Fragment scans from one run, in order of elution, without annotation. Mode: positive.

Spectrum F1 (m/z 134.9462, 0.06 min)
m/z            Rel. Int. [%]
134.9460       100
103.9993       34
116.9358       28
124.9787       20
106.9674       9
115.9739       7

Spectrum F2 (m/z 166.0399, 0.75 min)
m/z            Rel. Int. [%]
84.9641        100
142.9882       52
133.9832       40
102.9741       20
134.9817       6
138.9938       6
143.9834       6
124.9824       6
163.9652       6
116.9710       5
138.9687       5

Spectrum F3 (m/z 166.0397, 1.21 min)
m/z            Rel. Int. [%]
84.9641        100
142.9889       45
133.9843       31
102.9734       17
96.9997        10
134.9850       8
120.9850       7
124.9791       6
138.9954       6
143.9826       6
152.9569       5
115.9745       5
124.0923       4

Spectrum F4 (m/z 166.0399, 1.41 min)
m/z            Rel. Int. [%]
84.9642        100
142.9888       50
133.9836       28
102.9742       21
163.9678       9
97.9604        6
138.9956       6

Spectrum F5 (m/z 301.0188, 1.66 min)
m/z            Rel. Int. [%]
186.0933       100
221.0625       61
185.0865       30
108.0724       27
248.9423       21
223.0588       20
230.9302       14
204.0356       14
263.9112       11
107.0657       9
219.0497       8
187.0957       7
222.0684       5
194.9106       5
206.0345       4

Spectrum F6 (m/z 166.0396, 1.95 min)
m/z            Rel. Int. [%]
84.9647        100
142.9887       51
102.9739       31
133.9835       30
124.9787       13
120.9848       12
152.9573       8
138.9973       5

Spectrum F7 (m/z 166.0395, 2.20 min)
m/z            Rel. Int. [%]
84.9640        100
142.9883       54
133.9832       23
102.9737       19
124.9779       9
120.9828       6
163.9629       5

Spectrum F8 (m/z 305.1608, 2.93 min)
m/z            Rel. Int. [%]
305.1602       100
263.9085       35
245.8947       8
260.9225       7
227.8878       6
264.9145       5

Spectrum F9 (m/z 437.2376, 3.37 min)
m/z            Rel. Int. [%]
437.2379       100
378.8735       18
368.8895       16
246.0330       13
228.0214       10
396.8802       6
300.9002       6
270.0303       4
158.0170       4
200.0269       4

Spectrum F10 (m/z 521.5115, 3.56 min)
m/z            Rel. Int. [%]
395.4853       100
451.4942       56
442.4883       54
498.4981       41
451.9914       28
404.4918       24
95.0140        24
498.9999       21
321.9259       20
133.0905       20
454.9314       19
453.9529       19
507.4948       19
177.1154       18
58.9669        15
330.9706       14

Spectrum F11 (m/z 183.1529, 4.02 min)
m/z            Rel. Int. [%]
72.0857        100
174.9879       45
176.9859       23
142.9896       16
116.9761       14
97.9724        13
113.9675       9
156.9788       9
131.9796       8
84.9642        8
158.9727       5
124.9794       5

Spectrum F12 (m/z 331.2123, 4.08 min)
m/z            Rel. Int. [%]
331.2118       100
329.1941       17
314.0930       2
269.9238       2

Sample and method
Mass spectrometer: impact
Method: LC-MS C18 positive ESI, maXis Impact
Run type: blank
Tags: Chagas, fecal, Trypanosoma cruzi
